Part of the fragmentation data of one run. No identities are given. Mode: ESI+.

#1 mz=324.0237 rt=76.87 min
[265.071,100] [306.308,97]
[264.099,80] [307.207,29]
[263.167,16] [266.018,16]
[267.045,16] [282.032,8]
[226.190,8] [151.159,6]

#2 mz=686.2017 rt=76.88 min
[343.016,100] [341.018,94]
[357.068,76] [361.026,73]
[359.029,67] [355.070,67]
[221.085,65] [342.018,63]
[149.045,54] [431.087,48]

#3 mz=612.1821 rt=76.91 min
[357.068,100] [355.070,59]
[356.071,41] [221.084,36]
[149.045,19] [281.051,18]
[285.010,18] [402.982,17]
[287.007,15] [223.081,15]

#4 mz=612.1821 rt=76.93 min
[357.070,100] [355.078,58]
[356.101,38] [595.177,15]
[579.208,7] [373.100,7]
[371.148,4] [283.045,4]
[281.007,4] [221.078,3]

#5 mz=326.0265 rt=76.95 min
[265.998,100] [308.224,47]
[266.942,45] [309.191,9]
[265.059,9] [280.096,8]
[268.050,7] [283.202,5]
[183.119,5] [284.153,5]

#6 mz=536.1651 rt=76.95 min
[281.051,100] [299.062,69]
[415.037,48] [149.045,47]
[341.017,18] [344.976,16]
[221.084,14] [359.029,12]
[147.066,12] [326.966,11]

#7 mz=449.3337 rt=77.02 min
[431.506,100] [141.172,37]
[291.214,36] [290.163,25]
[391.328,22] [432.501,18]
[142.118,17] [389.274,17]
[289.130,17] [413.500,14]

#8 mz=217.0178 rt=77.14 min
[155.043,100] [199.095,91]
[172.990,83] [157.058,75]
[58.993,29] [157.927,24]
[174.959,14] [129.090,11]
[156.148,11] [158.888,11]

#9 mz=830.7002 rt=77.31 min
[184.011,100] [812.712,12]
[771.747,10] [689.700,7]
[772.939,4] [668.832,4]
[592.611,3] [813.637,2]
[770.984,2] [529.775,2]

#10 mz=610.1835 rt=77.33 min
[355.070,100] [221.085,30]
[285.010,21] [281.051,20]
[400.985,14] [299.062,14]
[149.045,13] [266.999,11]
[415.037,10] [239.095,10]

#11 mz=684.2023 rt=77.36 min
[341.018,100] [359.029,75]
[355.070,68] [221.084,46]
[429.089,42] [149.045,28]
[225.043,28] [285.010,17]
[281.051,17] [400.984,16]

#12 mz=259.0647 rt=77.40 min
[241.181,100] [242.143,71]
[217.152,57] [199.045,43]
[231.250,36] [203.156,26]
[223.128,25] [200.063,22]
[151.029,19] [189.113,16]

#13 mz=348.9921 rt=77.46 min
[331.329,100] [289.172,34]
[332.275,21] [291.014,19]
[261.195,16] [205.006,16]
[195.110,13] [109.065,13]
[290.060,13] [307.247,10]

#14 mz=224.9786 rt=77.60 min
[207.112,100] [179.087,19]
[208.099,18] [183.110,17]
[165.017,13] [168.154,10]
[183.998,10] [123.063,8]
[182.156,7] [197.219,6]

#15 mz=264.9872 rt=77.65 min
[222.977,100] [264.987,78]
[223.978,75] [224.979,30]
[247.242,7] [221.993,6]
[247.972,2] [95.085,2]
[109.101,2] [135.117,2]

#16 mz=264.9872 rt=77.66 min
[247.169,100] [151.049,9]
[149.037,6] [205.199,6]
[135.119,6] [219.169,6]
[248.203,5] [223.147,5]
[124.997,5] [207.103,5]

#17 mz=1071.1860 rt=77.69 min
[1054.087,100] [1052.950,71]
[1071.184,67] [1010.913,29]
[1011.961,26] [986.499,21]
[1009.192,20] [842.548,18]
[914.655,18] [856.775,17]

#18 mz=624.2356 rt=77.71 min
[221.084,100] [225.043,72]
[149.045,43] [281.052,33]
[239.095,32] [207.032,24]
[299.061,22] [147.066,14]
[295.104,10] [167.056,7]

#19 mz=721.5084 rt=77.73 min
[184.073,100] [338.378,49]
[567.628,19] [632.705,15]
[566.620,10] [339.380,9]
[185.077,9] [576.643,7]
[633.714,6] [465.711,4]

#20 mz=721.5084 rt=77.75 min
[567.660,100] [632.803,68]
[566.691,62] [703.837,38]
[704.669,35] [184.021,32]
[661.294,19] [712.015,17]
[356.325,14] [679.562,13]

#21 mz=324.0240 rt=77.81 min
[306.260,100] [264.996,90]
[264.032,80] [307.237,34]
[265.973,29] [305.381,29]
[279.305,18] [180.056,16]
[283.061,14] [282.276,12]

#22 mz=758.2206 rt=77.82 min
[184.074,100] [281.051,45]
[341.018,34] [299.062,32]
[149.045,28] [415.037,26]
[221.084,24] [355.070,24]
[359.029,21] [225.043,11]

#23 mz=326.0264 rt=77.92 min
[266.019,100] [267.027,52]
[308.268,46] [307.319,21]
[309.263,16] [284.234,10]
[253.195,7] [268.157,6]
[290.260,6] [251.221,4]

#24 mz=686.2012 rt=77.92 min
[343.015,100] [341.018,98]
[359.029,75] [221.084,74]
[361.026,72] [357.068,70]
[355.070,63] [431.086,49]
[149.045,47] [342.018,47]

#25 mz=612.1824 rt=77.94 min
[357.068,100] [355.070,63]
[356.071,38] [221.084,35]
[149.045,20] [285.010,20]
[402.982,17] [283.049,16]
[281.051,15] [223.081,14]

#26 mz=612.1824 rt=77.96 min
[357.053,100] [355.044,61]
[356.065,34] [579.155,10]
[595.300,8] [373.165,5]
[221.074,5] [594.599,4]
[371.251,3] [280.978,3]

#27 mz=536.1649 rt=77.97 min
[281.051,100] [299.062,67]
[415.037,48] [149.045,47]
[344.977,17] [341.018,15]
[221.084,15] [326.966,13]
[223.064,12] [147.066,11]

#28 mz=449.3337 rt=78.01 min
[431.384,100] [291.220,45]
[141.125,42] [389.279,41]
[432.423,34] [142.141,33]
[290.247,32] [309.238,26]
[289.285,22] [391.327,19]

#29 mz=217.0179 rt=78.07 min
[199.138,100] [155.046,81]
[172.998,78] [157.059,77]
[217.017,32] [158.001,16]
[175.212,13] [147.055,8]
[161.140,7] [182.143,6]

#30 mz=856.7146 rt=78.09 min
[183.962,100] [797.833,9]
[839.749,7] [796.709,7]
[839.023,4] [478.389,4]
[616.677,4] [799.024,3]
[774.631,3] [771.718,2]

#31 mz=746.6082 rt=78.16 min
[184.030,100] [605.631,74]
[703.566,38] [728.788,20]
[729.710,10] [704.774,8]
[687.634,5] [688.888,5]
[686.691,5] [623.734,5]

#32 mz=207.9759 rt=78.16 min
[207.976,100] [166.086,4]
[190.123,2] [98.096,1]
[128.934,1] [122.135,1]
[192.109,1] [113.878,1]
[113.883,1] [91.036,1]

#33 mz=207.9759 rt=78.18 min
[191.194,100] [190.177,89]
[180.138,47] [165.179,44]
[166.075,33] [166.984,30]
[116.029,23] [153.167,12]
[148.065,12] [149.023,10]

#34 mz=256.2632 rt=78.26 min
[238.166,100] [239.174,79]
[196.216,30] [181.093,24]
[197.125,16] [221.191,12]
[215.148,11] [180.012,11]
[240.222,11] [199.161,9]

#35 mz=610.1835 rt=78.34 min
[355.070,100] [221.085,31]
[285.010,21] [281.052,19]
[400.985,14] [299.062,13]
[149.045,13] [267.000,11]
[415.037,10] [239.095,9]

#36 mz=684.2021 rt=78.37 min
[341.018,100] [359.029,75]
[355.070,66] [221.085,44]
[429.089,40] [225.043,28]
[149.045,27] [281.051,20]
[285.010,18] [400.985,15]

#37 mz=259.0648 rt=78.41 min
[241.235,100] [217.108,45]
[242.151,42] [199.144,39]
[215.125,31] [183.138,29]
[156.935,21] [213.050,18]
[202.986,18] [214.235,13]

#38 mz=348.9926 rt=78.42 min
[288.983,100] [109.101,72]
[331.219,62] [95.086,59]
[303.262,57] [300.036,53]
[248.725,45]

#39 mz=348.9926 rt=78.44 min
[331.189,100] [321.232,21]
[291.092,19] [307.197,18]
[289.118,14] [332.198,11]
[221.087,10] [267.015,9]
[290.316,9] [195.220,8]

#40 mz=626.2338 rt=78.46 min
[609.299,100] [608.641,46]
[371.086,43] [297.051,37]
[221.096,36] [295.089,33]
[223.064,29] [369.154,25]
[607.616,24] [222.040,14]

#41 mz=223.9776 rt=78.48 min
[163.998,100] [196.138,26]
[207.146,21] [183.021,20]
[138.116,19] [115.983,19]
[168.036,19] [124.078,17]
[110.094,15] [180.117,15]

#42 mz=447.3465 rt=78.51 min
[289.130,100] [141.045,75]
[307.176,33] [85.055,20]
[99.062,17] [148.980,7]
[288.086,5] [429.482,4]
[431.247,2] [387.199,1]

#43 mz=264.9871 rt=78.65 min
[222.977,100] [264.987,81]
[223.978,74] [224.979,25]
[221.993,7] [247.243,5]
[247.973,2] [97.101,2]
[95.085,2] [109.101,1]

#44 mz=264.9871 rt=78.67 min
[247.220,100] [149.084,7]
[151.143,6] [205.125,6]
[135.049,5] [246.228,5]
[109.054,5] [177.178,5]
[229.208,5] [95.076,5]

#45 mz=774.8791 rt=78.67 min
[774.878,100] [184.074,17]
[731.496,1] [633.516,1]

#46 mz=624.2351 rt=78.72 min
[221.084,100] [225.043,77]
[149.045,47] [281.051,34]
[239.095,34] [299.062,23]
[207.032,22] [147.065,15]
[295.104,13] [355.069,5]

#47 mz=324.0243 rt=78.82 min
[265.024,100] [263.995,70]
[306.285,64] [305.373,26]
[266.145,16] [307.290,13]
[282.208,13] [239.092,12]
[267.241,9] [281.240,9]

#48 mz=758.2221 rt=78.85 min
[184.073,100] [281.051,52]
[299.062,37] [149.045,37]
[341.018,34] [359.028,26]
[221.084,25] [225.043,17]
[344.976,15] [415.038,12]

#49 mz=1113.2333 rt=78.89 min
[1095.775,100] [1094.677,71]
[1077.213,70] [813.581,56]
[1096.497,51] [1051.454,48]
[1028.763,47] [949.084,43]
[448.428,43] [1020.868,41]

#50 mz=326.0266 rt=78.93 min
[265.921,100] [266.943,52]
[308.352,43] [309.280,12]
[251.147,8] [267.956,8]
[194.148,6] [290.351,5]
[253.236,4] [188.081,4]

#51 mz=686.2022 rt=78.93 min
[343.016,100] [341.018,99]
[361.027,71] [357.068,68]
[221.085,68] [359.029,61]
[355.071,55] [342.018,52]
[431.088,48] [149.045,45]

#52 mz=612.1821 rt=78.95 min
[357.068,100] [355.070,62]
[356.071,40] [221.085,37]
[149.045,19] [285.010,19]
[281.052,18] [402.983,17]
[417.035,15] [283.049,14]

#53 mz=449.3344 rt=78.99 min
[431.336,100] [290.277,43]
[141.065,41] [291.184,39]
[389.162,29] [391.137,23]
[289.101,23] [142.122,20]
[432.334,17] [309.193,17]

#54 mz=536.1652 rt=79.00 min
[281.051,100] [299.062,63]
[149.045,52] [344.977,24]
[415.037,20] [326.966,18]
[147.066,14] [221.085,14]
[341.017,13] [359.030,10]

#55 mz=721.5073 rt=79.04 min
[184.067,100] [703.600,84]
[661.336,46] [663.518,37]
[580.549,22] [685.499,20]
[704.659,19] [679.499,18]
[597.838,17] [637.304,17]

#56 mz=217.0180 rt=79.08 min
[157.043,100] [199.039,89]
[173.040,81] [155.065,62]
[157.974,28] [59.053,27]
[175.050,15] [125.061,10]
[135.160,10] [189.064,10]

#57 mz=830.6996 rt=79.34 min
[184.000,100] [689.765,10]
[812.747,10] [771.667,8]
[813.719,6] [770.849,5]
[787.638,5] [799.772,3]
[772.315,3] [768.944,3]

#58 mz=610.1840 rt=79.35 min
[355.070,100] [221.085,32]
[285.010,21] [281.051,20]
[400.985,14] [149.045,14]
[299.062,12] [266.999,11]
[415.037,10] [239.095,10]

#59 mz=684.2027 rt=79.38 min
[341.018,100] [359.029,73]
[355.070,65] [221.084,47]
[429.089,37] [149.045,26]
[225.043,26] [281.051,18]
[400.985,18] [285.010,18]

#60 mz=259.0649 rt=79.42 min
[217.026,100] [241.211,93]
[199.209,89] [242.167,39]
[229.090,29] [146.171,25]
[175.032,21] [230.079,18]
[213.084,17] [190.233,17]

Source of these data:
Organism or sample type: Homo sapiens
MS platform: LTQ Orbitrap Velos
Preparation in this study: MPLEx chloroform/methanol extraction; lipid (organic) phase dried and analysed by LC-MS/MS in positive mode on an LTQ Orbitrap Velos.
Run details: method: lipidomics, positive mode; treatment: mock infection; time: 3 hours; material: Calu-3 2B4 cells
Study: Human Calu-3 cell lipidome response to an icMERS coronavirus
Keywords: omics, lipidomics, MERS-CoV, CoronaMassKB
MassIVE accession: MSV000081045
